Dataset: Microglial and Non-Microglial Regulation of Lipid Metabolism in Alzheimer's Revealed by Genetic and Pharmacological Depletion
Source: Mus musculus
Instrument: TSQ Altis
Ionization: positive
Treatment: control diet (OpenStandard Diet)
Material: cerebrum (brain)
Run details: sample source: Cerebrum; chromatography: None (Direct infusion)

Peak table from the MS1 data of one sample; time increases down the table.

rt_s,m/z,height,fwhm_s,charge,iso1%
373,987.7,3.3e5,19,-,-
374,917.8,3.2e5,11,-,-
374,938.0,3.2e5,9,1,90
374,827.7,5.4e5,18,-,-
374,717.9,3.4e5,7,-,-
374,938.4,3.3e5,32,-,-
374,939.2,3.2e5,35,-,-
375,847.0,4.0e5,18,-,-
375,667.7,4.0e5,6,-,-
375,975.8,3.5e5,29,-,-
375,954.5,3.5e5,26,-,-
375,993.9,3.4e5,6,-,-
376,673.0,8.5e5,6,-,-
376,897.6,4.1e5,25,-,-
376,947.6,3.2e5,40,-,-
378,665.6,6.6e5,18,-,-
378,875.2,4.3e5,17,-,-
378,877.8,3.7e5,11,-,-
378,870.3,3.6e5,11,-,-
378,971.9,3.4e5,3,-,-
378,992.7,3.3e5,18,-,-
378,965.1,3.2e5,29,-,-
378,861.0,3.1e5,10,-,-
378,946.2,3.1e5,16,-,-
378,927.0,3.1e5,10,-,-
378,915.9,3.7e5,15,-,-
378,909.4,3.6e5,9,-,-
378,955.5,3.2e5,13,-,-
379,750.5,9.5e5,44,-,-
379,715.4,8.5e5,43,-,-
379,854.6,5.5e5,59,-,-
379,673.6,5.0e5,8,-,-
379,830.1,4.4e5,30,-,-
379,831.0,4.0e5,11,-,-
379,916.6,3.3e5,14,-,-
380,658.6,7.2e5,19,-,-
380,855.9,5.1e5,4,-,-
380,881.5,3.8e5,27,-,-
380,942.6,3.6e5,48,-,-
380,948.4,3.2e5,20,-,-
381,722.1,4.8e5,7,-,-
381,908.0,3.5e5,18,-,-
381,907.0,3.3e5,11,-,-
382,729.5,9.2e5,78,-,-
382,900.2,4.3e5,7,-,-
382,938.7,3.2e5,14,-,-
382,822.7,7.5e5,32,-,-
382,913.1,3.9e5,6,-,-
382,869.1,3.7e5,18,-,-
382,862.0,3.7e5,11,-,-
382,953.9,3.6e5,37,1,95
382,908.9,3.3e5,18,-,-
382,892.1,3.2e5,14,-,-
382,931.3,3.2e5,13,-,-
383,691.6,6.6e5,14,-,-
383,717.1,5.6e5,6,-,-
383,865.8,4.5e5,10,-,-
383,894.9,3.7e5,18,-,-
383,927.3,3.5e5,6,-,-
384,727.5,7.2e5,79,-,-
384,915.5,4.4e5,14,-,-
384,917.3,3.7e5,9,1,85
384,922.3,3.4e5,18,-,-
385,827.0,4.1e5,12,-,-
385,921.7,4.0e5,20,-,-
385,884.7,3.5e5,23,-,-
385,891.1,3.1e5,14,-,-
386,729.1,7.2e5,6,-,-
386,664.9,5.7e5,8,-,-
386,902.2,3.7e5,20,-,-
386,646.2,3.6e5,4,-,-
386,963.4,3.6e5,23,-,-
386,991.9,3.6e5,38,-,-
386,997.5,3.5e5,22,-,-
386,930.7,3.6e5,351,-,-
386,889.2,3.6e5,10,-,-
386,825.1,3.5e5,19,-,-
386,887.3,3.5e5,16,-,-
386,941.9,3.4e5,14,-,-
386,925.4,3.2e5,18,-,-
387,875.6,4.5e5,33,-,-
387,885.1,4.0e5,14,-,-
387,891.6,3.7e5,54,-,-
387,959.8,3.4e5,5,-,-
387,997.0,3.3e5,18,-,-
388,635.2,1.1e6,28,-,-
388,648.6,7.0e5,11,-,-
388,877.6,4.3e5,20,-,-
388,899.2,3.8e5,10,-,-
388,919.5,3.8e5,37,-,-
388,917.6,3.7e5,21,-,-
388,969.0,3.2e5,22,-,-
389,827.9,5.7e5,10,-,-
389,897.0,3.3e5,14,-,-
389,991.4,3.1e5,12,-,-
390,645.8,7.0e5,6,-,-
390,923.1,3.5e5,12,-,-
390,966.9,3.4e5,16,-,-
390,603.4,1.3e6,36,-,-
390,663.7,6.0e5,19,-,-
